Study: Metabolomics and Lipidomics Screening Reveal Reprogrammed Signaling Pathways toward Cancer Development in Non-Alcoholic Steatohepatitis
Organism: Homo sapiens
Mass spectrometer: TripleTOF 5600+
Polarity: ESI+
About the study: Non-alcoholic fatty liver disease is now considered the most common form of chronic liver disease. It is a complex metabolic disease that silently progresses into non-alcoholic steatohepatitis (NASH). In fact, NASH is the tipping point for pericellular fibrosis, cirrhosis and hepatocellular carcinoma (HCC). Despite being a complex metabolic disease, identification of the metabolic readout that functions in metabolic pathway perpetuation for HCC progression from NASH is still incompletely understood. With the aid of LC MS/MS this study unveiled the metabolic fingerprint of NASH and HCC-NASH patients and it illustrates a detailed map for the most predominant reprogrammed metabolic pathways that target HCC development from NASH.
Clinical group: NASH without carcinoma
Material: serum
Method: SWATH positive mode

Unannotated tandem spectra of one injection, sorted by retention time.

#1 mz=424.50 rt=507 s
415.2576 1000
413.2349 818
133.0865 733
221.0870 578
409.1898 537
89.0585 516
405.7614 483
295.1059 472
207.0328 434
406.2639 271
413.7354 266
414.2375 250
416.2552 245
399.2566 240
112.0743 231
396.7561 224
411.2132 220
185.1182 218

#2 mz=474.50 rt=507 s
459.2786 1000
461.2955 849
453.2086 577
341.0198 473
445.1202 470
435.2548 400
133.0856 390
429.0859 373
461.7942 347
452.2843 345
89.0587 310
446.1189 279
369.1242 263
460.2844 262
221.0851 253
147.0660 231
342.0206 223
447.1259 205

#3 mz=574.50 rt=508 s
564.3596 1000
547.3340 919
565.3634 588
569.3141 453
133.0865 397
548.3400 344
177.1127 238
566.3661 217
89.0590 147
543.3055 143
560.3300 138
570.3279 119
549.3431 108
572.3652 95
221.1401 75
503.3081 63
571.3325 63
572.8652 62

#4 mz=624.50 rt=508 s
591.3536 1000
613.3383 977
608.3816 950
609.3868 676
592.3602 609
133.0843 396
610.3889 342
177.1110 325
614.3422 257
604.3533 218
593.3622 175
587.3276 142
221.1376 135
89.0586 132
613.7153 117
265.1635 94
611.3923 86
605.3541 78

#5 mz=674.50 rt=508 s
669.3099 1000
489.2304 470
655.2812 394
655.7794 320
670.3152 319
666.2724 312
289.1501 300
418.1934 266
666.7740 241
602.3152 181
653.3337 181
656.2830 177
671.3133 177
175.1066 166
490.2324 142
561.1781 141
667.2748 116
650.3952 102

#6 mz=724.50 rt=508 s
713.3394 1000
714.3397 417
719.4106 301
701.7853 246
704.2260 242
709.7780 236
710.2755 208
721.4130 182
705.4210 178
645.3246 174
707.4001 171
702.3024 166
700.4202 156
722.4237 153
710.4362 148
708.4181 147
702.7855 147
697.4342 146

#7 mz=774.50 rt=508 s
757.3668 1000
767.1408 592
767.4719 582
761.4695 554
766.8027 493
758.3836 453
752.9615 440
761.8051 406
753.4702 402
766.4743 394
760.9639 370
752.4569 362
759.3631 337
771.4647 291
762.4661 251
772.4521 231
770.4517 227
751.4383 213

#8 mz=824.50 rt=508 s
808.5021 1000
810.4978 811
816.4934 751
808.9949 724
804.4929 656
817.4922 592
804.1583 565
803.8308 554
811.4943 550
809.5032 493
803.4839 489
807.4791 474
821.3345 454
808.8329 452
816.9977 446
804.8301 446
800.4768 412
812.4929 362

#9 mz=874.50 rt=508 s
864.5317 1000
872.5325 724
864.0321 677
863.4412 671
872.0338 587
865.0417 468
865.5113 373
850.5222 276
854.4887 272
855.5076 264
863.0123 256
856.0023 252
861.5023 249
855.0126 240
868.4987 237
862.4726 226
869.5173 215
866.0182 215

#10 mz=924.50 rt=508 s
921.4488 1000
920.4657 654
922.4501 500
919.5627 393
920.0630 344
907.4461 317
903.5137 247
908.4572 230
909.5031 197
920.5637 187
902.5143 173
902.0057 162
905.5582 150
904.5427 139
911.0206 135
903.0123 122
906.5510 120
916.5348 116

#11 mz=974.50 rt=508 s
959.3877 1000
959.5407 859
957.5330 858
958.5350 681
960.3901 546
966.3409 519
966.5463 517
953.5680 500
951.5104 495
965.5616 482
960.5315 479
961.5416 464
958.0420 454
950.5637 427
951.0572 401
959.0400 395
956.5493 354
964.5222 351

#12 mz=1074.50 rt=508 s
1051.4781 1000
1050.4802 585
1052.4808 400
1072.4561 346
1058.4143 267
1059.4103 174
1053.4843 116
1060.4053 92
1071.5485 78
1054.6230 48
1070.6038 48
1069.6101 42
1061.1102 41

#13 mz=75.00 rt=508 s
59.0522 1000
61.0401 177
53.0033 163
69.0452 113
60.0822 102
72.0800 94
56.0486 71
70.0663 55
65.0398 53
54.0016 51
60.0550 48
55.0550 41

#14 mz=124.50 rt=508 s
118.0851 1000
58.0654 746
59.0485 326
59.0717 230
65.0387 178
73.0636 158
121.0287 145
108.0793 141
84.0815 140
70.0649 125
77.0394 119
93.0610 117
72.0798 115
107.0775 114
61.0288 108
55.0541 108
114.0908 108
122.0995 100

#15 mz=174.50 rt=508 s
149.0228 1000
162.1118 829
163.0405 451
172.1239 436
135.0433 428
67.0534 382
84.9588 379
117.0662 359
160.0981 356
150.0271 346
77.0389 333
73.0639 332
170.0970 332
115.0550 311
128.0609 311
161.0987 304
158.0917 302
105.0701 294

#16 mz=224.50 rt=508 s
149.0246 1000
161.0633 763
205.1601 750
105.0016 640
159.0657 543
220.1798 464
165.0555 312
93.0706 277
217.1065 262
219.1740 245
77.0393 238
111.1171 231
91.0554 224
158.0274 212
141.0038 212
57.0694 189
159.1173 175
95.0874 174

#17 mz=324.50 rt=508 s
120.0815 1000
89.0610 330
313.1563 279
133.0874 274
296.1870 211
121.0849 168
177.1136 140
166.0875 99
316.1843 66
296.6888 64
315.1516 48
73.0295 45
314.1649 44
307.1221 42
304.7003 42
87.0449 41

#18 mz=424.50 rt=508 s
415.2564 1000
413.2393 585
133.0872 568
295.1013 471
416.2578 405
409.1877 395
407.1656 352
221.0854 337
89.0604 336
406.2670 331
405.7570 276
399.2404 266
341.0222 252
177.1091 247
419.2281 231
413.7412 216
385.1567 215
397.2456 204

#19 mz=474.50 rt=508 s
459.2800 1000
445.1189 758
461.2940 758
341.0164 644
133.0874 532
461.7983 505
453.2108 448
147.0679 371
435.2521 357
429.0863 345
452.2903 345
460.2902 343
446.1205 323
466.2930 291
221.0844 281
454.2242 277
465.1797 271
447.1188 257

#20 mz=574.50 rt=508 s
564.3578 1000
547.3315 899
565.3615 573
569.3144 522
548.3350 408
133.0848 336
177.1115 202
566.3629 195
570.3204 160
89.0591 146
543.3032 140
560.3290 128
572.3608 89
549.3395 84
221.1379 82
571.3330 81
489.2329 61
561.3295 54

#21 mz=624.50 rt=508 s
613.3384 1000
591.3571 957
608.3832 885
609.3888 646
592.3625 534
133.0849 393
610.3904 337
177.1121 305
614.3437 269
604.3541 215
593.3632 158
587.3279 156
89.0591 117
221.1385 114
605.3594 86
265.1642 82
611.3916 74
309.1914 74

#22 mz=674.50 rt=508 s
669.3077 1000
489.2285 476
655.2800 425
655.7789 349
289.1495 339
666.2706 330
670.3124 330
418.1925 280
666.7717 236
653.3360 213
656.2838 209
175.1052 207
602.3119 187
561.1754 160
671.3107 137
490.2314 135
389.1299 117
667.2733 112

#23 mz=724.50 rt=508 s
713.3378 1000
714.3453 371
715.3548 291
719.4118 183
704.2192 179
704.7283 143
701.7742 138
708.2475 136
720.4044 129
709.7648 124
705.4120 120
721.4241 118
706.4077 117
645.3340 104
705.7406 95
700.4113 95
710.7908 93
716.3742 89

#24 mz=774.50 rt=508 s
757.3716 1000
767.1406 642
761.4709 607
758.3787 560
766.8045 526
767.4753 498
753.4689 439
752.9606 417
761.8039 392
762.4584 390
752.4520 360
766.4700 341
762.1409 318
751.4385 279
771.4706 278
760.9648 276
753.9557 273
759.3754 272

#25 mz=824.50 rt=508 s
808.4993 1000
821.3270 811
810.5020 755
804.1638 666
808.8337 649
808.9957 643
809.4881 637
803.8306 630
804.4984 630
816.4900 604
816.9970 527
818.4839 453
811.4991 447
817.4816 429
805.4590 394
819.4702 376
806.4830 364
822.4557 332

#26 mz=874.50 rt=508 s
864.5226 1000
863.4384 913
872.5316 711
864.0295 675
872.0369 521
865.0275 519
869.4986 490
865.5125 358
861.4883 313
870.5205 312
865.4447 311
860.4981 286
862.4996 283
854.5032 282
868.5072 268
850.5208 265
855.4841 254
853.5105 242

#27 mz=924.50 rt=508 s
921.4490 1000
920.4654 567
922.4495 415
907.4464 363
920.0665 362
919.5632 329
904.5300 221
905.5408 215
909.5078 214
903.5042 213
920.5581 205
910.5304 179
908.4488 170
921.0540 168
902.5096 165
915.5514 141
911.5373 140
903.0043 136

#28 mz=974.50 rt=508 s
959.3881 1000
957.5482 531
959.5444 447
958.5402 427
960.3962 406
966.3505 344
960.5552 325
965.5232 323
961.3964 288
959.0353 274
951.5549 267
966.5508 243
961.5637 235
960.0712 230
971.5754 220
958.0421 218
950.5555 217
966.0606 211

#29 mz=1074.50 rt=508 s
1051.4812 1000
1050.4795 542
1052.4872 368
1072.4580 283
1058.4091 226
1053.5005 139
1059.4177 135
1071.5688 66
1070.6057 53
1054.6234 49
1060.4154 45
1055.6215 45
1069.1134 42

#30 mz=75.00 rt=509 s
59.0512 1000
61.0408 183
53.0039 137
69.0454 118
60.0450 67

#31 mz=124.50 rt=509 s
118.0876 1000
58.0656 611
59.0498 333
121.0319 277
73.0658 262
70.0663 183
65.0401 150
59.0731 145
77.0376 125
119.0896 122
107.0794 112
91.0544 91
109.0133 77
72.0821 76
93.0584 72
55.0551 71
114.0910 66
69.0703 62

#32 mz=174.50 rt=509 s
149.0241 1000
162.1099 784
135.0434 522
163.0398 440
157.0891 355
70.0672 309
91.0547 305
73.0646 295
135.1024 286
155.1035 284
84.0829 282
172.1221 282
107.0533 280
130.0844 274
156.0771 261
170.0975 257
163.1230 251
121.0297 250

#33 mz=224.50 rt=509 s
205.1606 1000
149.0242 818
161.0626 638
105.0014 566
159.0667 429
206.1644 243
145.1033 234
220.1810 231
150.0281 206
93.0692 205
165.0560 204
203.1399 199
173.0805 175
217.1053 167
91.0558 167
204.1039 159
210.1431 146
219.1758 139

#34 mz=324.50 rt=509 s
120.0798 1000
313.1539 301
133.0848 127
296.1818 121
89.0586 109
121.0832 99
314.1567 88
166.0847 70
316.1801 65
177.1101 64
307.1176 41

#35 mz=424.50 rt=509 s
415.2615 1000
413.2421 993
133.0865 653
89.0594 455
409.1949 452
207.0345 435
419.2514 393
418.1984 353
410.2222 332
405.7625 324
400.2553 322
399.2634 312
221.0833 309
295.1058 303
177.1147 303
406.2664 301
407.1787 300
421.7516 282

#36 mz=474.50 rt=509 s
461.2938 1000
459.2890 917
453.2117 665
341.0199 592
461.7982 571
445.1251 548
435.2576 524
133.0875 491
460.2862 484
429.0954 375
452.2891 350
472.2887 343
454.2257 328
342.0193 318
451.1969 314
459.1725 302
435.7616 280
455.2505 278

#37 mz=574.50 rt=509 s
564.3624 1000
547.3369 896
569.3176 579
565.3669 574
548.3400 348
133.0875 315
177.1151 200
566.3641 194
570.3237 163
89.0613 140
543.3040 125
560.3314 119
571.3373 112
572.3642 102
549.3387 79
489.2309 71
221.1410 67
503.3074 57

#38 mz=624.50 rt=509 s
613.3447 1000
591.3610 977
608.3858 897
609.3920 681
592.3657 451
133.0872 370
610.3942 300
177.1142 282
614.3513 261
604.3578 195
587.3302 146
593.3686 132
89.0608 125
613.7217 118
221.1414 106
605.3625 85
611.3949 79
615.3497 72

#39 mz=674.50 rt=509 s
669.3123 1000
489.2322 552
655.2832 446
655.7825 400
418.1952 360
289.1533 353
666.2755 346
670.3174 339
666.7772 260
602.3156 233
175.1089 233
656.2863 220
653.3402 218
561.1807 175
671.3177 161
490.2343 136
389.1333 126
419.1996 117

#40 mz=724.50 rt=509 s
713.3391 1000
714.3442 350
715.3389 185
705.4213 99
719.4079 93
701.7881 92
645.3356 90
704.2308 89
716.3528 86
709.7753 80
704.7336 78
721.4200 76
710.2770 60
710.7835 54
706.4232 52
708.4211 49
718.4161 49
708.2416 48

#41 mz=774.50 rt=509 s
757.3636 1000
767.4751 697
758.3618 663
761.4689 636
766.8001 584
767.1384 541
759.3706 540
761.8065 476
766.4746 468
752.9628 439
762.4658 412
767.7973 372
762.1406 367
752.4506 363
753.4626 358
751.4448 322
760.3814 310
754.4623 263

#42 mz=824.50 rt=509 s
804.1611 1000
808.4949 956
810.5015 874
804.4973 850
821.3327 840
803.8242 747
808.8353 698
817.0002 697
809.4967 683
808.9998 643
816.4965 613
817.4797 531
822.4567 528
812.4810 526
811.4973 500
803.4923 485
806.4814 463
800.4796 461

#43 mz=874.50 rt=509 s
863.4822 1000
872.5347 909
864.5313 869
864.0231 833
865.0363 522
869.4943 496
872.0253 491
864.4213 455
855.5092 408
865.5282 336
862.5008 331
868.5077 326
850.5220 320
871.5349 303
854.4957 300
861.4804 290
858.5089 268
843.0215 266

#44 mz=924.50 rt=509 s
921.4494 1000
920.4808 813
907.4573 731
919.5693 452
920.0778 450
922.4415 449
908.4594 382
902.5109 294
903.5288 251
910.5247 229
905.5536 210
911.5192 202
915.5461 185
905.0567 183
914.5641 178
906.5522 177
922.5633 168
898.5533 168

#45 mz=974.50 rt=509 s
959.5607 1000
959.3911 972
961.5756 671
957.5558 618
958.5374 593
966.3535 574
958.0297 552
960.5681 498
966.5504 460
965.5535 449
952.5627 446
954.5714 441
951.5628 433
959.0494 412
951.4941 407
960.3937 401
950.5574 401
971.5649 339

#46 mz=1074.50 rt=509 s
1051.4801 1000
1050.4794 541
1052.4801 324
1072.4597 312
1058.4094 182
1053.4856 137
1059.4176 125
1054.6296 74
1060.4137 71
1070.6090 67
1055.6184 60
1068.6156 47
1061.1196 43

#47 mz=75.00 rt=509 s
59.0503 1000
69.0446 181
61.0356 177
53.0026 146
60.0503 129
72.0832 74
51.0236 70
73.0630 59
70.0650 58
55.0556 55
60.0827 50
53.0379 47
65.0406 45

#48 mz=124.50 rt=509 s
118.0867 1000
58.0655 632
59.0493 319
59.0719 187
65.0383 172
122.0959 169
73.0658 162
55.0540 149
91.0543 143
70.0651 137
57.0716 130
72.0808 121
119.0873 114
121.0330 112
117.0619 107
114.0659 97
69.0701 91
77.0382 90

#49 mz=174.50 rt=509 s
149.0247 1000
162.1146 747
163.0416 505
135.0988 451
135.0489 405
107.0497 374
157.0914 345
170.0948 341
70.0662 323
160.0983 320
130.0622 312
152.1378 312
120.0848 301
84.9629 298
133.0689 285
117.0704 269
130.0866 260
163.1202 257

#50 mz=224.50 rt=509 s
149.0244 1000
205.1572 774
161.0661 533
105.0019 531
220.1828 290
206.1602 275
93.0708 253
91.0545 234
219.1739 229
217.1092 227
159.0625 213
165.0533 189
129.0684 188
177.0529 187
145.0993 186
158.0269 175
141.0014 174
77.0398 174

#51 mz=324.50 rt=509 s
120.0807 1000
313.1564 288
133.0858 125
121.0833 115
89.0592 110
314.1569 102
166.0873 99
296.1831 94
177.1124 74
316.1814 46

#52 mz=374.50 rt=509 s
351.1101 1000
370.2415 526
149.0235 395
133.0865 391
338.2009 371
89.0577 323
371.2366 239
177.1152 231
355.2319 227
352.1188 201
372.2404 182
346.7104 180
355.0711 174
266.9990 168
371.1059 149
338.7004 138
281.0480 136
360.2053 122

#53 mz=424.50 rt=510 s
415.2559 1000
409.1816 855
413.2431 851
133.0878 704
418.2001 590
221.0869 510
419.2079 479
295.1108 443
405.7612 411
89.0611 400
407.1727 372
411.2144 367
416.2629 361
296.1121 358
410.2344 358
421.7523 348
414.2364 343
207.0327 322

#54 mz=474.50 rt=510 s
459.2862 1000
341.0192 901
445.1235 786
461.8015 649
133.0872 634
429.0945 614
461.2940 598
221.0866 465
453.2194 430
435.2539 415
89.0610 379
452.2846 323
207.0347 309
465.1791 305
369.1258 303
147.0683 299
177.1124 290
443.7689 285

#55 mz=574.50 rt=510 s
564.3589 1000
547.3346 799
565.3627 512
569.3154 442
133.0870 309
548.3376 263
566.3669 183
177.1127 163
89.0595 140
570.3210 132
543.3049 119
560.3282 118
572.3621 85
572.8632 62
565.2692 62
221.1389 59
549.3342 58
265.1659 55

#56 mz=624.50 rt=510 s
591.3618 1000
608.3873 964
613.3444 961
609.3931 717
592.3676 437
133.0873 379
610.3953 330
177.1142 281
614.3505 251
604.3591 226
587.3333 167
89.0607 127
593.3710 125
221.1422 107
611.3967 83
605.3657 81
615.3531 71
265.1675 71

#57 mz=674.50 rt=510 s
669.3149 1000
655.2865 489
489.2349 428
655.7864 428
666.2775 330
670.3196 328
418.1971 277
289.1543 274
666.7788 273
653.3400 217
656.2909 206
175.1087 192
671.3170 183
602.3192 178
561.1815 142
667.2789 112
490.2408 112
650.3953 102

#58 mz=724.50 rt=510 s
713.3398 1000
714.3428 347
715.3443 189
716.3499 62

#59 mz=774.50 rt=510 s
757.3665 1000
767.4711 679
766.8022 581
761.4670 558
767.1379 548
761.8017 468
752.9576 403
753.4713 382
759.3704 378
762.1431 352
758.3671 334
762.4655 284
772.4614 280
752.4633 276
751.4423 273
766.4734 270
765.4488 252
768.4706 223

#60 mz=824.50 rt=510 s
808.4941 1000
803.8265 885
810.4994 864
804.4875 804
804.1608 799
808.8181 770
816.4897 722
821.3356 614
808.9970 590
809.4989 585
811.4901 516
818.4796 513
817.4861 510
824.4893 507
806.4723 479
798.4937 469
809.3301 450
816.9987 438
